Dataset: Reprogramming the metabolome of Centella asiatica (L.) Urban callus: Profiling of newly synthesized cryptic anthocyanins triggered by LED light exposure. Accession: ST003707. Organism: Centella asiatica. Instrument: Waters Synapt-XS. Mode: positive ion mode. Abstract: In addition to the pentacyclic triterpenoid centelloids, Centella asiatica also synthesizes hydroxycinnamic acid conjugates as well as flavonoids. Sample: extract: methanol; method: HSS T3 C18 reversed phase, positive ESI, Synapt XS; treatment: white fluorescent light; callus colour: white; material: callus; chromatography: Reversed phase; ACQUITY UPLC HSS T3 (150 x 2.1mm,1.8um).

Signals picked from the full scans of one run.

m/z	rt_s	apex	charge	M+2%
176.986	4	2.2e2	-	-
176.986	6	2.2e2	-	-
176.989	7	2.7e2	-	-
187.142	7	2.1e2	-	-
200.003	10	2.0e2	-	-
158.017	11	2.5e2	-	-
185.005	11	2.0e2	-	-
200.006	13	3.2e2	-	-
176.988	14	2.5e2	-	-
185.001	15	2.8e2	-	-
280.121	16	3.7e2	-	-
158.019	16	2.3e2	-	-
224.147	17	2.4e2	-	-
224.145	20	2.5e2	-	-
158.016	20	2.8e2	-	-
200.007	20	2.2e2	-	-
279.189	22	1.9e2	-	-
185.000	23	2.3e2	-	-
187.143	23	2.2e2	-	-
280.120	25	3.2e2	-	-
186.974	25	2.0e2	-	-
185.002	28	2.5e2	-	-
224.146	29	2.8e2	-	-
176.988	29	2.5e2	-	-
171.164	30	3.0e2	-	-
199.193	30	2.1e2	-	-
200.006	30	2.3e2	-	-
186.972	30	2.2e2	-	-
279.185	30	2.3e2	-	-
176.990	34	2.8e2	-	-
185.003	35	2.6e2	-	-
184.999	37	2.7e2	-	-
171.166	37	2.4e2	-	-
186.971	37	2.2e2	-	-
158.023	40	2.4e2	-	-
236.977	40	3.7e2	-	-
349.968	40	2.1e2	-	-
400.977	40	6.0e2	-	-
279.114	40	4.4e2	-	-
232.946	40	3.2e2	-	-
192.079	41	3.8e2	-	-
201.994	41	2.8e2	-	-
328.012	41	2.5e2	-	-
332.994	41	4.0e2	-	-
401.975	41	3.6e2	-	-
402.973	41	3.2e2	-	-
425.991	41	3.0e2	-	-
424.981	41	2.7e2	-	-
309.999	41	2.5e2	-	-
424.996	41	2.2e2	-	-
514.941	41	2.0e2	-	-
440.967	41	1.9e2	-	-
169.061	41	5.7e2	-	-
416.952	41	4.8e2	-	-
286.984	41	4.5e2	-	-
423.994	41	4.0e2	-	-
202.988	41	3.9e2	-	-
305.995	41	3.6e2	-	-
174.041	42	5.6e2	-	-
246.018	42	5.5e2	-	-
330.958	42	3.9e2	-	-
418.957	42	3.2e2	-	-
157.030	42	3.0e2	-	-
439.971	42	3.0e2	-	-
197.057	42	2.9e2	-	-
269.035	42	2.8e2	-	-
214.021	42	2.6e2	-	-
417.950	42	2.6e2	-	-
373.992	42	2.2e2	-	-
382.954	42	2.2e2	-	-
434.972	42	2.0e2	-	-
171.060	42	3.2e2	-	-
373.984	42	2.4e2	-	-
483.948	42	2.3e2	-	-
182.974	42	2.0e2	-	-
213.040	42	2.7e2	-	-
302.957	42	2.6e2	-	-
325.976	42	2.1e2	-	-
572.888	42	2.0e2	-	-
157.028	42	2.0e2	-	-
285.998	42	1.9e2	-	-
144.009	43	5.5e2	-	-
460.927	43	4.9e2	-	-
208.058	43	4.3e2	-	-
476.908	43	4.2e2	-	-
442.914	43	3.1e2	-	-
171.022	43	2.9e2	-	-
261.993	43	2.7e2	-	-
398.941	43	2.7e2	-	-
366.987	43	2.1e2	-	-
275.979	43	2.0e2	-	-
297.989	43	2.0e2	-	-
444.922	43	1.9e2	-	-
198.955	43	6.1e2	-	-
385.935	43	4.4e2	1	-
458.892	43	3.3e2	-	-
261.996	43	3.1e2	-	-
268.972	43	3.1e2	-	-
158.026	43	2.3e2	-	-
372.988	43	2.3e2	-	-
590.911	43	2.2e2	-	-
276.012	43	6.8e2	-	-
380.930	43	6.7e2	-	-
346.938	43	6.6e2	-	-
369.954	43	6.6e2	-	-
460.933	43	4.6e2	-	-
403.951	43	4.4e2	-	-
556.908	43	2.9e2	-	-
458.903	43	2.8e2	-	-
277.971	43	2.3e2	-	-
228.003	43	2.1e2	-	-
154.014	43	1.9e2	-	-
274.978	43	5.4e2	-	-
362.916	43	4.7e2	-	-
499.925	43	3.6e2	-	-
306.989	43	3.3e2	-	-
297.992	43	3.3e2	-	-
256.964	43	3.1e2	-	-
418.944	43	2.6e2	-	-
590.894	43	2.2e2	1	-
492.884	43	2.2e2	-	-
154.019	43	2.0e2	-	-
557.908	43	2.0e2	-	-
183.006	43	2.0e2	-	-
574.898	43	1.9e2	-	-
281.968	44	4.2e2	-	-
261.003	44	2.9e2	-	-
297.946	44	2.4e2	-	-
478.941	44	2.3e2	-	-
311.974	44	4.8e2	-	-
283.965	44	3.2e2	-	-
320.971	44	2.3e2	-	-
285.959	44	3.2e2	-	-
192.994	44	2.8e2	-	-
402.957	44	2.7e2	-	-
265.941	44	2.4e2	-	-
158.987	44	2.4e2	-	-
251.181	44	2.2e2	-	-
190.997	44	5.0e2	-	-
149.966	44	2.8e2	-	-
279.115	44	3.2e2	-	-
156.055	45	5.6e2	-	-
309.152	45	2.5e2	-	-
236.927	45	6.8e2	-	-
388.890	45	4.8e2	-	-
456.883	45	4.1e2	-	-
317.076	45	3.4e2	-	-
180.068	45	2.6e2	-	-
279.118	45	2.2e2	-	-
304.921	45	5.7e2	-	-
472.857	45	4.6e2	-	-
404.866	45	4.3e2	-	-
322.893	45	4.2e2	-	-
372.914	45	2.5e2	-	-
640.796	45	2.1e2	-	-
624.821	45	2.0e2	-	-
336.873	46	6.6e2	-	-
488.833	46	4.0e2	-	-
540.850	46	2.3e2	-	-
209.028	46	2.2e2	-	-
375.002	46	1.9e2	-	-
223.042	46	2.6e2	-	-
478.876	46	5.1e2	-	-
562.845	46	4.5e2	-	-
762.760	46	2.1e2	-	-
648.815	46	1.9e2	-	-
578.812	46	5.1e2	-	-
192.928	46	3.4e2	-	-
630.836	46	2.1e2	-	-
730.803	46	1.9e2	-	-
432.812	46	3.9e2	-	-
348.853	46	3.8e2	-	-
380.799	46	3.1e2	-	-
584.778	46	2.5e2	-	-
364.823	47	6.4e2	-	-
280.856	47	4.9e2	-	-
344.890	47	4.4e2	-	-
448.790	47	4.4e2	-	-
516.785	47	4.4e2	-	-
532.762	47	3.4e2	-	-
275.904	47	3.2e2	-	-
500.814	47	3.1e2	-	-
668.748	47	2.4e2	-	-
736.746	47	1.9e2	-	-
600.761	47	3.3e2	-	-
602.753	47	2.8e2	-	-
518.779	47	1.9e2	-	-
260.922	47	5.0e2	-	-
596.795	47	4.8e2	-	-
664.786	47	2.6e2	-	-
662.791	47	6.3e2	-	-
326.915	47	6.0e2	-	-
478.881	47	5.6e2	-	-
610.773	47	5.1e2	-	-
678.761	47	4.9e2	-	-
646.812	47	4.4e2	-	-
460.812	47	4.4e2	-	-
412.882	47	3.1e2	-	-
762.737	47	3.0e2	-	-
730.790	47	3.0e2	-	-
